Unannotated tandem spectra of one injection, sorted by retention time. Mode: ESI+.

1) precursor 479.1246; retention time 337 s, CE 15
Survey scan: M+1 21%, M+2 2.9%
strong (>30%): 440.202 479.130 360.096 305.174 381.139 243.100 265.077 154.027 146.992 180.100

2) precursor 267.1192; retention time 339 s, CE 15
strong (>30%): 168.095 131.086 108.959 166.123 117.070 105.070 169.101 144.094 181.158 150.914

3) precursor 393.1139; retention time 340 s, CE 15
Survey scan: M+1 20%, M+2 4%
strong (>30%): 135.862 131.087 177.061 375.204 217.083 295.010 195.074 297.093 361.806 163.073

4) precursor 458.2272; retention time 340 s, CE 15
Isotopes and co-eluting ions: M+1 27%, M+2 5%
strong (>30%): 140.070 285.110 403.246 142.938 188.943 318.058 151.075 159.119 202.131 197.136

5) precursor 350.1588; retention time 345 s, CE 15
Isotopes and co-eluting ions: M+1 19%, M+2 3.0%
strong (>30%): 202.073 190.062 125.024 133.095 177.140 156.091 189.051 133.101 156.058 260.147

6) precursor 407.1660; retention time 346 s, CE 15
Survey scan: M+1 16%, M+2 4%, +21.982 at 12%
strong (>30%): 137.060 233.147 233.120 304.800 287.050 233.111 293.804 206.112 133.065 237.008

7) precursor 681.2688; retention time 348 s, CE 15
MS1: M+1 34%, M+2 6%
strong (>30%): 361.072
medium (5-30%): 362.077 681.266 292.967 180.100
weak (<5%): 393.149 535.733 651.032 331.106 492.262

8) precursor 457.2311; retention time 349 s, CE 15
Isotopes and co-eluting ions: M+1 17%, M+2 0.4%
strong (>30%): 414.297 457.229 415.302
medium (5-30%): 415.317 324.140 396.292 167.069 396.280 428.734 243.032

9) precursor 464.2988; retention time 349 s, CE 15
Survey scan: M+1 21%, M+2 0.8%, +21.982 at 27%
strong (>30%): 291.091 180.100 288.122 137.060 244.089 291.179 273.155 361.220 287.120 390.143

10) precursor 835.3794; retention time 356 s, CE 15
strong (>30%): 797.394 798.072 695.576 336.026 651.579 491.228 167.032 722.334 468.120 343.184

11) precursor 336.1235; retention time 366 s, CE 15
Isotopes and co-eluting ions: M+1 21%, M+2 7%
strong (>30%): 119.087 146.095 261.160 184.115 336.126 193.051 244.132 133.983 165.001 263.088

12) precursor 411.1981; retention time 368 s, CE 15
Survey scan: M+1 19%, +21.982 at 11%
strong (>30%): 199.020 209.131 225.167 169.097 119.086 236.101 177.090 237.184 319.240 189.092

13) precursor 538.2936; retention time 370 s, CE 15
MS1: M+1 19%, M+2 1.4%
strong (>30%): 208.079 346.195 216.111 365.095 336.216 131.087 108.068 365.264 458.547 277.019

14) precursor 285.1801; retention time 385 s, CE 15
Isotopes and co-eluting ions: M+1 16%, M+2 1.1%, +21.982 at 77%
strong (>30%): 225.124 243.178 271.169 105.070 155.084 197.133 157.102 143.085 117.072 131.084

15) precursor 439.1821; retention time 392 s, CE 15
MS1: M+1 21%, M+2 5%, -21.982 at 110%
strong (>30%): 147.996 262.146 265.141 145.101 245.126 263.163 149.060 149.129 265.174 264.163

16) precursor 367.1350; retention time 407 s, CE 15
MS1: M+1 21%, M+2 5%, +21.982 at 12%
strong (>30%): 184.870 281.229 135.057
medium (5-30%): 247.095 240.141 147.117 132.090 291.181 171.119 293.050

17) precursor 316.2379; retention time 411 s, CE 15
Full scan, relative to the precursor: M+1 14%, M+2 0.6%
strong (>30%): 197.131 227.120 131.086 255.114 119.086 240.092 215.145 256.115 105.072 316.233

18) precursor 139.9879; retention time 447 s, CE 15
strong (>30%): 128.283 103.053 100.956 128.064

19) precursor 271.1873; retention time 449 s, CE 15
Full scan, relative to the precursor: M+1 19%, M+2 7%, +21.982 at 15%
strong (>30%): 153.072 129.074 263.802 118.072 230.154 143.084 110.009 146.081 122.092 189.141

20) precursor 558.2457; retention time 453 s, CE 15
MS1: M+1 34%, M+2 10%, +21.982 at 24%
strong (>30%): 438.294 374.048 199.149 543.299 237.225 467.874 460.273 255.205 113.060 382.208

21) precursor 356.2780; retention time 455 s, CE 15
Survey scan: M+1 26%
strong (>30%): 265.145
medium (5-30%): 142.970 213.832 278.228 173.108 283.153 115.053 174.092 277.832 275.134

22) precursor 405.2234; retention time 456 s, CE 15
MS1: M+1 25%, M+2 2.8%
strong (>30%): 405.226 316.942 179.073
medium (5-30%): 389.226 255.030 347.225 103.037 109.132 263.106 133.069

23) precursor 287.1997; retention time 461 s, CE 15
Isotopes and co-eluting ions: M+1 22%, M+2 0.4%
strong (>30%): 139.944
medium (5-30%): 268.265 228.118 145.009 176.083 174.861 135.044 217.124 137.082 189.093

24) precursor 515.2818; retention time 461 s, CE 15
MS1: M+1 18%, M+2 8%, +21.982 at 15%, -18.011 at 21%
strong (>30%): 223.933 266.132 341.245 497.278 209.098 334.831 142.938 175.113 204.977 336.086

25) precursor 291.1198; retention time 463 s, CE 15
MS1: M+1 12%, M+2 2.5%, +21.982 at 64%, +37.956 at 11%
strong (>30%): 110.103 276.861 245.155 232.121 117.069 291.121 246.732 172.003 149.932 126.058

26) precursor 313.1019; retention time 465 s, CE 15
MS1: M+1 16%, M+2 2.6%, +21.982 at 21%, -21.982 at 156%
strong (>30%): 176.107 187.008 146.073 150.056 127.883 268.056 104.050 129.073 224.909 239.082

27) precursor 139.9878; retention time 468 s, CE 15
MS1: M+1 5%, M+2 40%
strong (>30%): 139.100

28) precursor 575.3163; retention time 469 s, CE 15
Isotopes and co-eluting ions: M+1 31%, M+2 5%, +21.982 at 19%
strong (>30%): 281.127 410.192 397.749 476.370 196.102 386.785 506.315 357.236 233.045 120.959

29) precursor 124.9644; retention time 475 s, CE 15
strong (>30%): 104.636
medium (5-30%): 120.901

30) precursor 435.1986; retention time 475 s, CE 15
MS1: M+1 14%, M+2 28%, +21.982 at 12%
strong (>30%): 259.168 234.817
medium (5-30%): 181.009 199.018 329.275 208.239 435.199 233.796 119.083 221.819

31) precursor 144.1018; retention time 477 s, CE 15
strong (>30%): 117.069

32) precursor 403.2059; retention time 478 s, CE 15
strong (>30%): 105.070 152.034 340.090 219.036 387.214 388.087 231.788 190.089 153.061 213.019

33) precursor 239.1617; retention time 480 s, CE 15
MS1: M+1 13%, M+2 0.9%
strong (>30%): 138.889 166.075 136.932 157.098 120.155 136.051 197.933 139.885
medium (5-30%): 158.152 226.162

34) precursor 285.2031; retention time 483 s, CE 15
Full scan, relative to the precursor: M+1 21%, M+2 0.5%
strong (>30%): 117.908 118.016 285.205 137.965 240.234 120.085 125.099
medium (5-30%): 158.068 228.853 185.135

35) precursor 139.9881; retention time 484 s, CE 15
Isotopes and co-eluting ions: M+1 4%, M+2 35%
strong (>30%): 116.973

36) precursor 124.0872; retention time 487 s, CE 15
strong (>30%): 116.165 101.477 108.237

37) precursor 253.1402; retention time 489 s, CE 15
strong (>30%): 135.099 195.105 206.081 235.148 116.050 195.078 194.108 174.862 157.089 105.071

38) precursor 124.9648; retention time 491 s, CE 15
strong (>30%): 108.820

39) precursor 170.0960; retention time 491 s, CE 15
strong (>30%): 123.809

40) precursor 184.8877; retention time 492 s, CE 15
strong (>30%): 116.970 167.046

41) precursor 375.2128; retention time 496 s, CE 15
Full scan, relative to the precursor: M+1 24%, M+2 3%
strong (>30%): 131.050 128.061 210.124 291.942 171.150 225.101 246.851 208.148 256.267

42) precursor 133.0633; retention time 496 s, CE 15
strong (>30%): 105.048 105.075

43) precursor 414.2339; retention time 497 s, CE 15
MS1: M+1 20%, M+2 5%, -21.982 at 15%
strong (>30%): 279.129 257.194 399.275 292.867 104.047 270.242 211.147 173.995 282.280 149.132

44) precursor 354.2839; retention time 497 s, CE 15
strong (>30%): 168.093 236.867 170.998 212.877 164.871 227.065 170.945 172.083 150.135 210.883

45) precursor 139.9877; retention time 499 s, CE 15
strong (>30%): 100.956 108.361 118.412

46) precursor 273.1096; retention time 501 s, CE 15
strong (>30%): 116.970 127.062 213.114 224.117 184.069 149.098 121.063 217.104 239.076 111.001

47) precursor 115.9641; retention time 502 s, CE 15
strong (>30%): 115.592

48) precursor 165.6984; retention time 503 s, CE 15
strong (>30%): 135.089 153.067 163.051 107.061

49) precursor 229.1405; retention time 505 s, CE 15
strong (>30%): 118.062 150.914 128.065 106.065 100.955 148.086

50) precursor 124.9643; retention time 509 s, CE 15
strong (>30%): 124.088

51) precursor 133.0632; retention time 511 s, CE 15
strong (>30%): 101.201 100.958

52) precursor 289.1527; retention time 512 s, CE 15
strong (>30%): 225.999
medium (5-30%): 251.115 193.075 232.144 145.099 151.123 233.117 115.054 142.953
weak (<5%): 253.892

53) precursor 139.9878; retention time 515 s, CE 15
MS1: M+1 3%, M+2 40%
strong (>30%): 115.055

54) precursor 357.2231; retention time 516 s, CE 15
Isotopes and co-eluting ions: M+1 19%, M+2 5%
strong (>30%): 340.356 119.083 119.087 303.188 151.039 281.123 120.086 236.937 294.698 100.038

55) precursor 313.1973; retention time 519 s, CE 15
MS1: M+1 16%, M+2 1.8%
strong (>30%): 186.912 223.087 221.103 173.100 102.863 129.069 201.097 144.079 275.199 295.107

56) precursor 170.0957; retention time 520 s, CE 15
strong (>30%): 166.063 170.099 128.059 132.081

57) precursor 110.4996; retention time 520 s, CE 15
strong (>30%): 100.956

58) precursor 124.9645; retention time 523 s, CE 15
strong (>30%): 124.088

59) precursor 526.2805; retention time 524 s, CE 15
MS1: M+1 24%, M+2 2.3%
strong (>30%): 382.339 197.141 371.792 345.901 450.133 511.813 285.042 422.954 189.020 206.080

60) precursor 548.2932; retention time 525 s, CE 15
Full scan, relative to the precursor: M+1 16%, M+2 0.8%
strong (>30%): 269.111 330.206 239.183 400.985 493.316 200.868 236.151 511.225 505.192 345.794

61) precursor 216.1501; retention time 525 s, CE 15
strong (>30%): 108.083 158.071 122.971 133.077 189.066 188.113 159.077

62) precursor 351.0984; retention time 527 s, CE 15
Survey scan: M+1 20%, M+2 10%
strong (>30%): 345.977
medium (5-30%): 351.099 120.882 266.299 191.969 155.088 164.870 229.058
weak (<5%): 198.185 175.163

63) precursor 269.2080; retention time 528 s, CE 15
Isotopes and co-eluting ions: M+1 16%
strong (>30%): 168.007 197.058 232.057 124.083 202.095 182.099 185.097 134.077

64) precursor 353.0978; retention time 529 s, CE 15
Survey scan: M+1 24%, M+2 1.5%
strong (>30%): 164.872 191.035 147.115 312.951 163.018 282.299 155.139 223.880 343.118 166.995

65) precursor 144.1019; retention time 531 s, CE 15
strong (>30%): 144.081

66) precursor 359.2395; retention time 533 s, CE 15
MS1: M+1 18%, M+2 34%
strong (>30%): 359.237
medium (5-30%): 105.000 200.861 270.093 182.086 155.055 278.826
weak (<5%): 172.077 237.115 313.192

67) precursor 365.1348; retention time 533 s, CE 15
strong (>30%): 365.135 298.230 324.328 327.092 202.081 225.094 324.989 130.074 164.073
medium (5-30%): 285.103

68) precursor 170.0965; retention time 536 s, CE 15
strong (>30%): 119.087 130.067 155.154 127.056 156.080 170.094 152.062 102.011 109.076

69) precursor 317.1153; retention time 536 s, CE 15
strong (>30%): 302.137 265.120 191.085 165.995 115.055 144.082 280.061 133.103 231.042 133.089

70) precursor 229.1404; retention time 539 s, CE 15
strong (>30%): 212.080 229.144 179.057 121.089 134.070 117.055 136.101 122.095 145.075 191.043

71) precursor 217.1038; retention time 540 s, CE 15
strong (>30%): 131.048 155.083 203.090 202.121 109.100 129.067 116.062
medium (5-30%): 160.063 177.852

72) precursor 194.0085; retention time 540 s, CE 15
strong (>30%): 135.044 107.050 147.025 106.063

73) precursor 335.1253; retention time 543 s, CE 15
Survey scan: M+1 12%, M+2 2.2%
strong (>30%): 165.074 300.118 194.957 130.985 181.875 153.152 302.132 255.864 288.147 319.055

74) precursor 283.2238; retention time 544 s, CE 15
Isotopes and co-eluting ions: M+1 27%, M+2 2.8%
strong (>30%): 134.097 283.223 100.073 257.179 143.035 131.058 214.063 176.858 112.895 133.085

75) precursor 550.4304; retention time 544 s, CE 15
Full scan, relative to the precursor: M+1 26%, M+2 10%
strong (>30%): 302.900
medium (5-30%): 345.236 550.434 347.173
weak (<5%): 115.091 384.654

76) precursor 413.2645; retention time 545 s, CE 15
strong (>30%): 413.270 345.240 184.071 413.260 145.103 211.061 146.069 328.134 347.226 371.296

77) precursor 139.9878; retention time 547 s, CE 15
strong (>30%): 109.281 114.875

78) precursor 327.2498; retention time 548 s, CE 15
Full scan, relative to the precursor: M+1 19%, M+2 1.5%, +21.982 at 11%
strong (>30%): 260.116 213.127 154.074 266.819 199.109 327.252 230.111 134.099 102.090 146.095

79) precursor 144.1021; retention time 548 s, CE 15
strong (>30%): 144.106 128.992 103.955 128.049
medium (5-30%): 144.098

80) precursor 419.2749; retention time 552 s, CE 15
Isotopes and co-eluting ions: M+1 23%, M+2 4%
strong (>30%): 419.276
medium (5-30%): 360.926 180.078 403.372 230.164 295.915 149.024 183.038 184.888 320.171

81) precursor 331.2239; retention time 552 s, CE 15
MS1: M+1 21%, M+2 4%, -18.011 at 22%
strong (>30%): 184.892 260.122 228.060 147.067 116.952 149.103 136.085 285.146 180.856 272.222

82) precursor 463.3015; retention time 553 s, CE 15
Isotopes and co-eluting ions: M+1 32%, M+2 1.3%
strong (>30%): 463.301
medium (5-30%): 238.120 120.045 123.116 360.825 379.392 406.334 217.192 292.287 408.343

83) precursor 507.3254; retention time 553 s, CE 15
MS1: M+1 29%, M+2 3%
strong (>30%): 507.327 154.967
medium (5-30%): 112.894 468.271 238.950 274.098 222.904 462.801 184.889 223.028

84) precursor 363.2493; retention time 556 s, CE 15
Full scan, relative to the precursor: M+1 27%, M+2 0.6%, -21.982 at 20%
strong (>30%): 226.099 328.738 307.139 284.960 227.142 206.049 254.166 263.138 305.755 344.895

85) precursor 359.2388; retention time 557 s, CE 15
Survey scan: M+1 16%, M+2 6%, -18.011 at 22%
strong (>30%): 359.238
medium (5-30%): 184.095 255.153 284.106 217.175 229.076 185.063 252.120 276.159 182.053

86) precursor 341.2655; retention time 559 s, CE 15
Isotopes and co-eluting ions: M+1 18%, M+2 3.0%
strong (>30%): 341.266
medium (5-30%): 323.751 313.693 155.871
weak (<5%): 128.036 260.198 216.835 177.088 335.289 281.266

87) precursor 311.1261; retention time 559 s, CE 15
strong (>30%): 145.090 158.888 210.088 170.066 257.187 149.024 148.087 276.153 294.121 211.114

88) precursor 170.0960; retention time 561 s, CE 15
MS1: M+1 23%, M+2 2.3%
strong (>30%): 170.095 152.060 158.099
medium (5-30%): 143.074 124.085 117.055 157.089 153.069

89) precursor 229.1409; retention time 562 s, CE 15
strong (>30%): 162.098 121.041 130.079 107.065 148.084 189.110 174.103 176.045
medium (5-30%): 229.141 130.068

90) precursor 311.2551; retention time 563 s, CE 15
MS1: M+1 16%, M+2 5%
strong (>30%): 311.255 123.879
medium (5-30%): 270.054 183.112 200.141 185.095 132.083 296.190 118.062 215.116

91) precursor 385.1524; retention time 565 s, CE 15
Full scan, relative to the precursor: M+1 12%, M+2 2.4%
strong (>30%): 347.775 312.206 378.917

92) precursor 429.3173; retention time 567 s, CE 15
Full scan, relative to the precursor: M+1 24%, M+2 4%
strong (>30%): 429.318
medium (5-30%): 311.295 289.929 327.693 165.010 142.105 162.976 234.982 233.151 112.989

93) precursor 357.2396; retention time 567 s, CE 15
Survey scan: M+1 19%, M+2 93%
strong (>30%): 161.097 223.071 339.251 297.244 184.091 229.077 320.884 151.126 207.999 351.423

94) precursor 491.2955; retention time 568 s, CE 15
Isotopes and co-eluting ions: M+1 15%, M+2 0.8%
strong (>30%): 491.297 395.211
medium (5-30%): 453.138 364.208 445.248 184.891 365.154 244.099
weak (<5%): 185.887 364.807

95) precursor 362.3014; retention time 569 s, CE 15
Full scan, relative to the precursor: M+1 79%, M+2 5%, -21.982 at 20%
strong (>30%): 178.819 184.893 213.140 348.144 229.108 184.077 178.969 325.147

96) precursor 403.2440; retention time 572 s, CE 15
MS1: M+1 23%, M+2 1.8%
strong (>30%): 403.241 295.081 200.862 311.327 201.047 194.959 138.121 283.261 225.122 242.201

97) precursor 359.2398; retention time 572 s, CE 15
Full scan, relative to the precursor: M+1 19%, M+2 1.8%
strong (>30%): 359.239
medium (5-30%): 143.972 119.086 183.065 191.154 126.095
weak (<5%): 136.128 173.071 158.029 288.155

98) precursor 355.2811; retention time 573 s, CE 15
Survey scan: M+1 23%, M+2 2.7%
strong (>30%): 355.284
medium (5-30%): 287.965 284.150 204.150 284.335 340.093 239.095 263.010 317.144 145.004

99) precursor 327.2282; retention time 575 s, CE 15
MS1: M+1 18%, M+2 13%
strong (>30%): 157.122 176.858 278.942 211.100 130.931 230.165 239.298 304.102 231.120 280.013

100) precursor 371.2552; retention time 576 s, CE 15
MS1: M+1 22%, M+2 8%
strong (>30%): 288.076 289.275 313.172 318.072 371.251 358.008 331.222 357.810 214.839 252.147

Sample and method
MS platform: Waters SYNAPT G2-S
